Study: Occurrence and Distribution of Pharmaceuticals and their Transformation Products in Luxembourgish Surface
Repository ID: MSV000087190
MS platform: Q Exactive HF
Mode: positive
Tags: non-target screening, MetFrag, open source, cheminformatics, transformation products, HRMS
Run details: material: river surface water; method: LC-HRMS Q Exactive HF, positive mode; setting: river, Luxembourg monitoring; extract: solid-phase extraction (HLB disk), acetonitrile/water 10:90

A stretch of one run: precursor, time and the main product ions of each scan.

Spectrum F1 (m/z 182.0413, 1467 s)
s (above 20% of base peak): 84.9597; 85.9630 | m (5-20%): 102.9702; 103.9736; 116.9858; 117.9892; 120.9807; 134.9963; 135.9996

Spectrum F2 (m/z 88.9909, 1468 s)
s (above 20% of base peak): 72.0444 | m (5-20%): 71.0685 | w (below 5%): 56.9649

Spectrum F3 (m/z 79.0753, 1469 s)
s (above 20% of base peak): 61.0108; 63.9978

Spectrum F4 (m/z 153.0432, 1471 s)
s (above 20% of base peak): 88.9525; 104.9480; 106.9636; 118.9637; 120.9793 | m (5-20%): 56.9649; 70.9804; 88.9909; 122.9585; 124.9741; 134.9585; 136.9742; 138.9897 | w (below 5%): 116.9479

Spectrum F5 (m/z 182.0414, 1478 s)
s (above 20% of base peak): 84.9596; 85.9630 | m (5-20%): 102.9702; 103.9734; 116.9858; 117.9892; 120.9806; 134.9963; 135.9998

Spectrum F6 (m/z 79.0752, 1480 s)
s (above 20% of base peak): 61.0107; 63.9978 | m (5-20%): 62.0186

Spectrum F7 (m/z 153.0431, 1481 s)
s (above 20% of base peak): 56.9649; 88.9525; 104.9481; 106.9636; 120.9793 | m (5-20%): 70.9804; 88.9909; 116.9480; 118.9637; 122.9585; 124.9741; 134.9585; 136.9742; 138.9896 | w (below 5%): 107.0014

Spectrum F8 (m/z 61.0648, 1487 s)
s (above 20% of base peak): 61.0397; 61.0649; 61.0842

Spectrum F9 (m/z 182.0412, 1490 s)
s (above 20% of base peak): 84.9597; 85.9630 | m (5-20%): 102.9702; 103.9735; 116.9859; 117.9892; 120.9809; 134.9964; 135.9927; 135.9998 | w (below 5%): 90.9477

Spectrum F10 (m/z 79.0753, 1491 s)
s (above 20% of base peak): 61.0108; 63.9978 | m (5-20%): 62.0185

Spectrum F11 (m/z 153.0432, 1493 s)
s (above 20% of base peak): 56.9649; 88.9525; 104.9480; 106.9636; 118.9637; 120.9793 | m (5-20%): 70.9804; 88.9909; 122.9585; 124.9740; 125.0388; 134.9585; 136.9742; 138.9895 | w (below 5%): 107.0015; 116.9479

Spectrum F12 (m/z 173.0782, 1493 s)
s (above 20% of base peak): 173.0786 | m (5-20%): 159.0130 | w (below 5%): 76.9279; 83.0491; 96.9626; 96.9718; 101.0597; 103.0324; 111.0440; 112.9564; 112.9668; 116.9660; 126.9645; 126.9825; 127.0343; 129.0546; 130.9773; 140.9524; 140.9616; 144.9755; 144.9923; 144.9979; 155.0700; 156.9975; 158.9628; 158.9720

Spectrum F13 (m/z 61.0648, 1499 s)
s (above 20% of base peak): 61.0649 | m (5-20%): 61.0397; 61.0842

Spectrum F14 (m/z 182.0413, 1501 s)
s (above 20% of base peak): 84.9597; 85.9630 | m (5-20%): 90.9475; 102.9702; 104.9632; 116.9857; 117.9892; 120.9807; 134.9962; 135.9996 | w (below 5%): 103.9736; 135.9928

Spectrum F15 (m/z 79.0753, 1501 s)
s (above 20% of base peak): 61.0108; 63.9978 | m (5-20%): 62.0185

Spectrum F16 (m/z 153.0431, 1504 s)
s (above 20% of base peak): 56.9649; 88.9526; 104.9481; 106.9637; 118.9637; 120.9793; 125.0388 | m (5-20%): 70.9804; 88.9909; 116.9480; 122.9586; 124.9741; 134.9586; 136.9742; 138.9895 | w (below 5%): 107.0015; 111.0231

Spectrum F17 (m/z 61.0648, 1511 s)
s (above 20% of base peak): 61.0397; 61.0649 | m (5-20%): 61.0842

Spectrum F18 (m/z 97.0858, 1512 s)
s (above 20% of base peak): 55.0179; 55.0544; 69.0446; 79.0543

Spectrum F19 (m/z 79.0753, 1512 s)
s (above 20% of base peak): 61.0107; 63.9978 | m (5-20%): 62.0185

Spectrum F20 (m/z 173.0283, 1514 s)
s (above 20% of base peak): 159.0130; 173.0287 | m (5-20%): 101.0597; 111.0439; 129.0544; 130.9817; 144.9974; 155.0701 | w (below 5%): 76.9279; 156.9970

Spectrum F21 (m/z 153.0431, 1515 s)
s (above 20% of base peak): 56.9649; 104.9480; 106.9636; 120.9793; 125.0388 | m (5-20%): 70.9804; 84.9596; 88.9525; 88.9909; 107.0015; 111.0232; 118.9636; 122.9585; 124.9741; 134.9585; 136.9741; 138.9891 | w (below 5%): 116.9480; 122.9738; 139.0180; 139.0419

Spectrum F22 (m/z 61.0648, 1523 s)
s (above 20% of base peak): 61.0397; 61.0649; 61.0842

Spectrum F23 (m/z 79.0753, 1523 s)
s (above 20% of base peak): 61.0107; 63.9978 | m (5-20%): 62.0186

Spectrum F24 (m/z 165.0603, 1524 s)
s (above 20% of base peak): 90.9476; 104.9633; 122.9738; 132.9581; 136.9894; 150.9687 | m (5-20%): 72.9370; 88.9683; 108.9582; 118.9789; 119.0188; 136.9531 | w (below 5%): 74.9528; 118.9425

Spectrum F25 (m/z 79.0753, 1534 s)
s (above 20% of base peak): 61.0107; 63.9978 | m (5-20%): 62.0185

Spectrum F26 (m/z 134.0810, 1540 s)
s (above 20% of base peak): 116.0705; 134.0809 | m (5-20%): 56.0496; 57.0336; 86.0600; 104.0705 | w (below 5%): 58.0653; 68.0495; 70.0651; 74.0601; 79.0540; 87.0439; 106.0650

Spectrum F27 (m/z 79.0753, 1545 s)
s (above 20% of base peak): 61.0107; 63.9978 | m (5-20%): 62.0185

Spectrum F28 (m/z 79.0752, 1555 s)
s (above 20% of base peak): 61.0107; 63.9978 | m (5-20%): 62.0185

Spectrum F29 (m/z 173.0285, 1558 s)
s (above 20% of base peak): 159.0129 | m (5-20%): 111.0439; 130.9817; 144.9973; 155.0701; 173.0287 | w (below 5%): 156.9973

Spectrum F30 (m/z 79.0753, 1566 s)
s (above 20% of base peak): 61.0107; 63.9978 | m (5-20%): 62.0186

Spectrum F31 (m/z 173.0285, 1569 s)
s (above 20% of base peak): 159.0129 | m (5-20%): 111.0439; 130.9817; 144.9973; 155.0700; 173.0286 | w (below 5%): 156.9973

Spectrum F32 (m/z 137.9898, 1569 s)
s (above 20% of base peak): 90.0775; 91.9054; 91.9479; 104.9634; 105.9635; 120.0806; 123.9744; 124.0393

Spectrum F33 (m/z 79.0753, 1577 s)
s (above 20% of base peak): 61.0107; 63.9978 | m (5-20%): 62.0185

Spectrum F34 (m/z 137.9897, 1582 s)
s (above 20% of base peak): 51.0430; 59.0534; 73.8738; 87.0297; 90.9476; 95.8686; 105.9636; 110.0602; 124.0390; 132.8639

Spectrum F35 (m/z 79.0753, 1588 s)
s (above 20% of base peak): 61.0107; 63.9978 | m (5-20%): 62.0185

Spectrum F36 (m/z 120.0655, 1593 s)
s (above 20% of base peak): 56.0496; 60.0445; 72.0444; 84.0444; 102.0550; 120.0653 | m (5-20%): 65.0385; 74.0601; 90.0548; 92.0494; 92.0574; 104.9631 | w (below 5%): 55.9345; 90.9477

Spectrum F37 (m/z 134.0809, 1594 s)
s (above 20% of base peak): 116.0706; 134.0809 | m (5-20%): 56.0496; 57.0336; 86.0600; 104.0705; 106.0649 | w (below 5%): 57.9427; 68.0495; 72.9372; 74.0603; 79.0543; 81.0027; 87.0440; 90.9478; 96.9889; 105.9639; 106.0733

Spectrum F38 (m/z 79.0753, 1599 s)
s (above 20% of base peak): 61.0108; 63.9978 | m (5-20%): 62.0186

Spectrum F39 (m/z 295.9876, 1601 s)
s (above 20% of base peak): 267.9931 | m (5-20%): 201.8645; 207.0187; 219.8749; 282.0089 | w (below 5%): 200.0243

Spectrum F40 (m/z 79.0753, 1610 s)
s (above 20% of base peak): 61.0108; 63.9978 | m (5-20%): 62.0186
